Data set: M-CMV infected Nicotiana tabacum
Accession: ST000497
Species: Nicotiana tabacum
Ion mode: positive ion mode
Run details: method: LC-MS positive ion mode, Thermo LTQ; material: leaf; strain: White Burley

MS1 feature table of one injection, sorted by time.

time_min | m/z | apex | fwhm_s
2.23 | 262.1 | 1.4e4 | 2
2.24 | 438.3 | 6.9e4 | 2
2.24 | 322.9 | 6.3e4 | 2
2.24 | 439.2 | 4.3e4 | 2
2.24 | 328.2 | 2.2e4 | 2
2.24 | 392.3 | 3.8e4 | 2
2.24 | 440.4 | 3.1e4 | 2
2.24 | 386.6 | 2.4e4 | 4
2.24 | 495.7 | 1.4e4 | 3
2.25 | 518.1 | 2.3e4 | 2
2.25 | 803.1 | 2.0e4 | 1
2.25 | 839.3 | 1.7e4 | 2
2.25 | 684.3 | 1.6e4 | 2
2.25 | 472.2 | 1.5e4 | 3
2.26 | 487.9 | 7.2e4 | 2
2.26 | 341.2 | 2.6e4 | 3
2.26 | 681.2 | 2.6e4 | 2
2.26 | 891.2 | 2.4e4 | 1
2.26 | 682.4 | 2.2e4 | 3
2.26 | 372.2 | 1.6e4 | 3
2.26 | 441.1 | 5.2e4 | 3
2.26 | 294.1 | 2.2e4 | 9
2.26 | 396.3 | 1.5e4 | 2
2.26 | 340.1 | 1.5e4 | 6
2.27 | 208.3 | 5.2e4 | 3
2.27 | 414.1 | 5.0e4 | 2
2.27 | 486.7 | 3.0e4 | 7
2.27 | 314.2 | 2.1e4 | 2
2.28 | 319.2 | 1.8e4 | 2
2.28 | 380.2 | 1.6e4 | 2
2.28 | 746.1 | 1.4e4 | 2
2.28 | 227.1 | 3.9e4 | 2
2.28 | 409.0 | 2.7e4 | 1
2.28 | 117.0 | 2.1e4 | 11
2.28 | 385.2 | 1.5e4 | 3
2.28 | 82.2 | 1.5e4 | 4
2.29 | 276.2 | 2.1e4 | 2
2.29 | 293.0 | 1.9e4 | 4
2.30 | 284.1 | 5.8e4 | 2
2.30 | 338.1 | 2.9e4 | 2
2.30 | 342.2 | 2.2e4 | 2
2.30 | 289.2 | 2.2e4 | 2
2.30 | 134.0 | 1.8e4 | 22
2.30 | 265.2 | 3.6e4 | 2
2.30 | 162.1 | 2.2e4 | 2
2.31 | 298.1 | 4.9e4 | 3
2.31 | 303.3 | 2.4e4 | 3
2.31 | 351.4 | 1.9e4 | 3
2.31 | 358.2 | 1.6e4 | 2
2.31 | 247.1 | 1.6e4 | 3
2.31 | 270.2 | 1.4e4 | 3
2.31 | 261.3 | 1.3e4 | 5
2.32 | 281.2 | 2.8e4 | 2
2.32 | 502.7 | 1.9e4 | 9
2.32 | 308.2 | 1.3e4 | 3
2.33 | 264.0 | 1.8e4 | 7
2.33 | 456.2 | 1.5e4 | 2
2.34 | 442.2 | 5.0e4 | 3
2.34 | 188.1 | 3.1e4 | 3
2.34 | 193.3 | 2.5e4 | 4
2.34 | 550.4 | 2.0e4 | 2
2.34 | 336.2 | 1.3e4 | 5
2.34 | 726.6 | 2.5e4 | 2
2.34 | 390.5 | 2.0e4 | 4
2.34 | 383.3 | 1.9e4 | 3
2.34 | 378.1 | 1.8e4 | 2
2.34 | 82.3 | 1.7e4 | 3
2.34 | 238.1 | 1.4e4 | 3
2.34 | 379.9 | 1.3e4 | 5
2.35 | 599.4 | 3.1e4 | 3
2.36 | 392.2 | 6.3e4 | 2
2.36 | 352.1 | 3.3e4 | 2
2.36 | 407.7 | 3.1e4 | 2
2.36 | 599.7 | 2.9e4 | 3
2.36 | 347.3 | 2.1e4 | 2
2.36 | 162.1 | 2.0e4 | 4
2.36 | 486.4 | 1.6e4 | 4
2.36 | 349.4 | 1.4e4 | 2
2.36 | 375.0 | 1.4e4 | 2
2.36 | 474.3 | 1.4e4 | 2
2.36 | 635.2 | 1.3e4 | 3
2.36 | 291.3 | 1.3e4 | 3
2.36 | 105.1 | 2.3e4 | 22
2.36 | 486.7 | 1.8e4 | 4
2.36 | 441.0 | 1.7e4 | 4
2.36 | 252.2 | 1.7e4 | 3
2.36 | 473.0 | 1.4e4 | 3
2.37 | 323.3 | 3.8e4 | 2
2.37 | 240.1 | 1.3e4 | 5
2.38 | 519.1 | 2.7e4 | 2
2.38 | 324.2 | 1.7e4 | 6
2.39 | 138.0 | 2.3e4 | 4
2.39 | 322.2 | 1.7e4 | 4
2.39 | 446.0 | 1.4e4 | 3
2.40 | 334.6 | 2.0e4 | 5
2.41 | 502.1 | 6.4e4 | 1
2.41 | 353.2 | 2.6e4 | 3
2.41 | 726.6 | 1.5e4 | 2
2.42 | 221.0 | 5.4e4 | 2
2.42 | 260.1 | 3.4e4 | 2
2.42 | 340.1 | 3.1e4 | 2
2.42 | 265.2 | 1.9e4 | 4
2.42 | 380.2 | 1.4e4 | 2
2.43 | 441.9 | 4.0e4 | 3
2.43 | 442.7 | 2.9e4 | 3
2.43 | 529.4 | 1.5e4 | 2
2.43 | 565.7 | 1.3e4 | 2
2.43 | 226.1 | 1.9e4 | 20
2.43 | 445.7 | 1.3e4 | 6
2.44 | 442.1 | 3.8e4 | 4
2.44 | 504.1 | 1.4e4 | 2
2.45 | 172.1 | 2.0e4 | 13
2.45 | 374.2 | 1.9e4 | 3
2.45 | 177.1 | 1.4e4 | 5
2.45 | 245.2 | 1.3e4 | 3
2.46 | 112.1 | 1.7e4 | 2
2.47 | 189.1 | 2.1e4 | 8
2.47 | 420.1 | 1.4e4 | 2
2.47 | 118.0 | 4.9e4 | 22
2.47 | 583.8 | 4.7e4 | 2
2.47 | 182.1 | 4.5e4 | 6
2.47 | 389.5 | 4.4e4 | 4
2.47 | 292.4 | 4.2e4 | 8
2.47 | 371.5 | 3.3e4 | 4
2.47 | 581.7 | 2.9e4 | 6
2.47 | 147.1 | 2.7e4 | 23
2.47 | 119.0 | 2.5e4 | 23
2.47 | 362.3 | 2.1e4 | 2
2.47 | 236.0 | 2.0e4 | 13
2.47 | 158.1 | 1.6e4 | 15
2.47 | 568.2 | 1.6e4 | 5
2.47 | 377.3 | 1.3e4 | 2
2.48 | 92.3 | 4.0e4 | 13
2.48 | 372.1 | 3.5e4 | 2
2.48 | 294.3 | 2.4e4 | 4
2.48 | 162.1 | 2.0e4 | 12
2.48 | 82.3 | 1.7e4 | 2
2.48 | 322.7 | 1.5e4 | 3
2.49 | 308.2 | 6.4e4 | 2
2.49 | 564.6 | 4.1e4 | 2
2.49 | 310.2 | 2.1e4 | 3
2.49 | 272.2 | 2.0e4 | 4
2.49 | 242.2 | 1.6e4 | 4
2.49 | 584.3 | 1.3e4 | 8
2.49 | 597.7 | 2.4e4 | 9
2.49 | 359.3 | 1.7e4 | 2
2.49 | 330.2 | 1.5e4 | 6
2.49 | 350.4 | 1.3e4 | 3
2.50 | 278.4 | 5.3e4 | 6
2.50 | 262.3 | 4.8e4 | 2
2.50 | 333.3 | 3.9e4 | 2
2.50 | 416.4 | 1.8e4 | 3
2.50 | 263.2 | 1.5e4 | 4
2.51 | 496.4 | 4.6e4 | 3
2.51 | 604.2 | 3.8e4 | 2
2.51 | 497.5 | 3.2e4 | 2
2.51 | 334.2 | 1.9e4 | 3
2.51 | 403.3 | 1.8e4 | 3
2.51 | 390.5 | 1.3e4 | 6
2.52 | 386.6 | 1.6e4 | 4
2.52 | 348.3 | 1.3e4 | 2
2.52 | 392.0 | 6.1e4 | 3
2.52 | 276.1 | 5.7e4 | 2
2.52 | 146.0 | 5.7e4 | 3
2.52 | 145.2 | 4.1e4 | 2
2.52 | 249.1 | 1.4e4 | 4
2.53 | 371.8 | 6.7e4 | 2
2.53 | 353.2 | 2.3e4 | 2
2.53 | 377.3 | 2.1e4 | 2
2.53 | 183.1 | 2.0e4 | 13
2.53 | 384.2 | 1.5e4 | 2
2.54 | 356.2 | 3.9e4 | 2
2.54 | 370.1 | 2.5e4 | 3
2.54 | 371.2 | 2.2e4 | 2
2.54 | 355.2 | 2.0e4 | 2
2.54 | 314.2 | 1.5e4 | 2
2.55 | 413.2 | 3.2e4 | 2
2.55 | 426.1 | 2.7e4 | 2
2.55 | 281.2 | 2.4e4 | 3
2.55 | 598.2 | 1.8e4 | 7
2.55 | 218.1 | 2.8e4 | 6
2.55 | 400.4 | 1.6e4 | 5
2.56 | 583.6 | 2.9e4 | 3
2.56 | 359.3 | 1.8e4 | 2
2.56 | 293.3 | 1.3e4 | 11
2.57 | 230.1 | 2.8e4 | 2
2.57 | 501.1 | 2.7e4 | 8
2.57 | 232.1 | 2.4e4 | 5
2.57 | 564.5 | 1.5e4 | 4
2.58 | 433.3 | 2.7e4 | 2
2.58 | 362.2 | 1.5e4 | 5
2.59 | 85.1 | 4.1e4 | 22
2.59 | 258.3 | 2.6e4 | 3
2.60 | 174.1 | 5.7e4 | 2
2.60 | 325.0 | 1.8e4 | 7
2.60 | 381.4 | 1.8e4 | 2
2.60 | 500.7 | 3.7e4 | 8
2.60 | 252.1 | 3.3e4 | 3
2.60 | 484.0 | 2.6e4 | 4
2.60 | 365.4 | 2.4e4 | 4
2.60 | 355.1 | 2.3e4 | 2
2.60 | 369.2 | 1.9e4 | 2
2.60 | 129.1 | 1.8e4 | 22
2.60 | 370.1 | 1.8e4 | 2
2.60 | 266.2 | 1.7e4 | 8
2.60 | 380.3 | 1.6e4 | 2
2.60 | 541.1 | 1.3e4 | 3
2.60 | 241.1 | 1.3e4 | 8
2.61 | 219.1 | 6.3e4 | 2
2.61 | 179.2 | 4.7e4 | 2
2.61 | 90.1 | 4.0e4 | 43
2.61 | 240.3 | 3.7e4 | 2
2.61 | 215.0 | 3.4e4 | 2
2.61 | 234.1 | 3.4e4 | 13
2.61 | 516.9 | 2.8e4 | 4
2.61 | 143.1 | 2.1e4 | 16
2.61 | 237.1 | 1.5e4 | 3
2.61 | 125.0 | 1.4e4 | 22
2.61 | 274.2 | 1.4e4 | 2
2.62 | 213.1 | 3.6e4 | 5
2.62 | 227.3 | 2.8e4 | 3
2.62 | 251.1 | 2.5e4 | 3
2.62 | 288.2 | 2.2e4 | 4
2.62 | 256.3 | 2.2e4 | 6
2.62 | 229.1 | 1.8e4 | 3
2.62 | 225.1 | 4.8e4 | 3
2.62 | 291.1 | 3.5e4 | 3
2.62 | 500.5 | 3.3e4 | 6
2.62 | 222.1 | 1.6e4 | 2
2.62 | 253.2 | 1.5e4 | 5
2.62 | 471.3 | 1.5e4 | 2
2.63 | 221.1 | 5.0e4 | 2
2.63 | 300.0 | 4.5e4 | 2
2.63 | 301.2 | 4.2e4 | 4
2.63 | 363.3 | 4.1e4 | 6
2.63 | 577.1 | 3.0e4 | 4
2.63 | 248.1 | 2.8e4 | 2
2.63 | 289.2 | 2.6e4 | 3
2.63 | 290.2 | 1.7e4 | 4
2.63 | 545.0 | 1.7e4 | 2
2.63 | 328.4 | 1.7e4 | 3
2.63 | 140.1 | 1.6e4 | 3
2.63 | 277.3 | 1.6e4 | 2
2.64 | 558.2 | 4.7e4 | 3
2.64 | 220.1 | 4.3e4 | 3
2.64 | 469.0 | 2.6e4 | 2
2.64 | 354.2 | 2.6e4 | 2
2.64 | 335.5 | 2.4e4 | 2
2.64 | 437.2 | 2.2e4 | 4
2.64 | 450.3 | 2.2e4 | 4
2.64 | 402.0 | 1.9e4 | 2
2.64 | 577.9 | 1.9e4 | 4
2.64 | 438.2 | 1.7e4 | 2
2.64 | 265.2 | 1.6e4 | 3
2.64 | 428.1 | 1.5e4 | 4
2.64 | 425.2 | 1.4e4 | 4
2.64 | 412.1 | 1.4e4 | 2
2.64 | 429.1 | 1.4e4 | 3
2.64 | 439.4 | 5.4e4 | 4
2.64 | 254.1 | 4.4e4 | 2
2.64 | 336.2 | 4.2e4 | 2
2.64 | 426.3 | 2.9e4 | 3
2.64 | 557.6 | 2.6e4 | 3
2.64 | 389.1 | 1.8e4 | 2
2.64 | 427.2 | 1.7e4 | 3
2.64 | 357.2 | 1.7e4 | 4
2.64 | 243.2 | 1.5e4 | 4
2.64 | 417.3 | 1.4e4 | 3
2.65 | 329.3 | 4.7e4 | 2
2.65 | 352.1 | 4.5e4 | 3
2.65 | 374.1 | 4.1e4 | 2
2.65 | 575.2 | 4.0e4 | 2
2.65 | 373.4 | 2.6e4 | 2
2.65 | 344.2 | 1.8e4 | 6
2.65 | 465.3 | 1.4e4 | 3
2.65 | 436.4 | 1.3e4 | 4
2.65 | 443.0 | 1.3e4 | 3
2.66 | 376.2 | 7.0e4 | 2
2.66 | 434.1 | 5.9e4 | 2
2.66 | 353.1 | 4.8e4 | 3
2.66 | 573.6 | 4.5e4 | 2
2.66 | 381.3 | 4.0e4 | 2
2.66 | 484.4 | 2.5e4 | 9
2.66 | 512.8 | 2.2e4 | 4
2.66 | 423.3 | 1.8e4 | 4
2.66 | 388.1 | 1.7e4 | 4
2.66 | 774.8 | 1.3e4 | 4
2.66 | 480.1 | 1.3e4 | 8
2.66 | 609.2 | 5.8e4 | 2
2.66 | 574.7 | 5.8e4 | 3
2.66 | 346.9 | 3.7e4 | 1
2.66 | 383.3 | 3.5e4 | 2
2.66 | 628.3 | 3.0e4 | 3
2.66 | 217.0 | 3.0e4 | 2
2.66 | 258.0 | 2.9e4 | 2
2.66 | 605.6 | 2.6e4 | 4
2.66 | 306.2 | 2.5e4 | 2
2.66 | 593.2 | 2.4e4 | 2
2.66 | 631.1 | 2.0e4 | 3
2.66 | 594.2 | 1.8e4 | 2
2.66 | 453.4 | 1.8e4 | 3
2.66 | 459.2 | 1.8e4 | 3
2.66 | 612.2 | 1.8e4 | 3
2.66 | 616.0 | 1.8e4 | 2
2.66 | 604.5 | 1.8e4 | 3
2.66 | 458.3 | 1.7e4 | 4
2.66 | 592.1 | 1.7e4 | 2
2.66 | 596.3 | 1.5e4 | 3
2.66 | 796.9 | 1.4e4 | 4
2.66 | 506.4 | 1.4e4 | 3
2.66 | 759.0 | 1.3e4 | 3
2.67 | 216.3 | 4.2e4 | 2
2.67 | 596.9 | 3.5e4 | 2
2.67 | 574.1 | 3.4e4 | 3
2.67 | 245.1 | 3.1e4 | 3
2.67 | 834.3 | 2.5e4 | 2
2.67 | 268.1 | 2.4e4 | 2
2.67 | 456.4 | 2.3e4 | 5
2.67 | 422.2 | 2.3e4 | 3
2.67 | 413.2 | 2.1e4 | 3
2.67 | 611.2 | 2.1e4 | 2
2.67 | 627.6 | 1.7e4 | 2
2.67 | 490.6 | 1.6e4 | 2
2.67 | 514.5 | 1.5e4 | 4
2.68 | 384.5 | 6.2e4 | 2
2.68 | 206.1 | 4.7e4 | 3
2.68 | 316.0 | 3.0e4 | 4
2.68 | 302.2 | 2.3e4 | 6
2.68 | 485.2 | 2.1e4 | 2
2.68 | 629.2 | 2.1e4 | 2
2.68 | 569.7 | 1.4e4 | 3
2.69 | 287.0 | 2.4e4 | 7
2.69 | 380.2 | 1.7e4 | 2
2.70 | 122.1 | 3.5e4 | 5
2.70 | 191.1 | 3.2e4 | 3
2.70 | 174.1 | 2.9e4 | 3
2.70 | 499.6 | 2.1e4 | 3
2.70 | 328.4 | 1.4e4 | 2
2.70 | 175.1 | 1.4e4 | 5
2.70 | 333.2 | 6.8e4 | 2
2.70 | 334.2 | 6.0e4 | 2
2.70 | 499.0 | 5.3e4 | 2
2.70 | 516.6 | 3.6e4 | 3
2.70 | 357.7 | 3.4e4 | 2
2.70 | 85.0 | 3.2e4 | 5
2.70 | 92.1 | 2.7e4 | 5
2.70 | 407.3 | 2.6e4 | 2
2.70 | 295.0 | 2.0e4 | 6
2.70 | 290.2 | 1.8e4 | 5
2.70 | 134.0 | 1.5e4 | 6
2.71 | 304.1 | 6.6e4 | 6
2.71 | 150.1 | 5.2e4 | 8
2.71 | 357.2 | 4.9e4 | 2
2.71 | 336.3 | 2.8e4 | 2
2.71 | 713.6 | 2.4e4 | 2
2.71 | 218.1 | 2.3e4 | 5
2.71 | 481.1 | 1.5e4 | 6
2.71 | 144.0 | 1.5e4 | 6
2.71 | 256.2 | 1.5e4 | 6
2.71 | 318.1 | 1.3e4 | 4
2.72 | 195.1 | 5.1e4 | 6
2.72 | 198.9 | 4.6e4 | 6
2.72 | 210.0 | 3.8e4 | 5
2.72 | 129.1 | 1.8e4 | 7
2.72 | 429.3 | 1.6e4 | 2
2.72 | 138.1 | 1.4e4 | 6
2.72 | 294.3 | 1.4e4 | 6
2.73 | 465.4 | 3.2e4 | 2
2.73 | 419.3 | 2.5e4 | 3
2.73 | 212.1 | 2.4e4 | 4
2.73 | 725.4 | 2.4e4 | 6
2.73 | 460.3 | 2.4e4 | 3
2.73 | 319.1 | 1.3e4 | 3
2.73 | 295.4 | 4.2e4 | 7
2.73 | 414.2 | 3.9e4 | 3
2.73 | 246.0 | 2.8e4 | 5
2.73 | 86.2 | 2.3e4 | 4
2.73 | 265.2 | 2.0e4 | 2
2.73 | 403.3 | 1.9e4 | 2
2.73 | 289.3 | 1.3e4 | 5
2.74 | 266.2 | 2.6e4 | 5
2.74 | 236.0 | 2.3e4 | 4
2.74 | 104.0 | 2.3e4 | 6
2.74 | 415.4 | 2.1e4 | 2
2.74 | 457.4 | 2.0e4 | 3
2.74 | 452.4 | 1.4e4 | 6
2.75 | 190.1 | 4.6e4 | 2
2.75 | 192.1 | 1.8e4 | 5
2.75 | 158.2 | 1.5e4 | 6
2.75 | 468.3 | 2.4e4 | 2
2.75 | 232.1 | 2.2e4 | 5
2.75 | 326.2 | 1.8e4 | 2
2.75 | 469.4 | 1.6e4 | 4
2.75 | 298.1 | 1.6e4 | 3
2.75 | 390.2 | 1.4e4 | 3
2.75 | 103.1 | 1.4e4 | 6
2.76 | 377.3 | 4.3e4 | 2
2.76 | 516.8 | 2.7e4 | 4
2.76 | 578.5 | 2.2e4 | 2
2.77 | 327.4 | 2.2e4 | 2
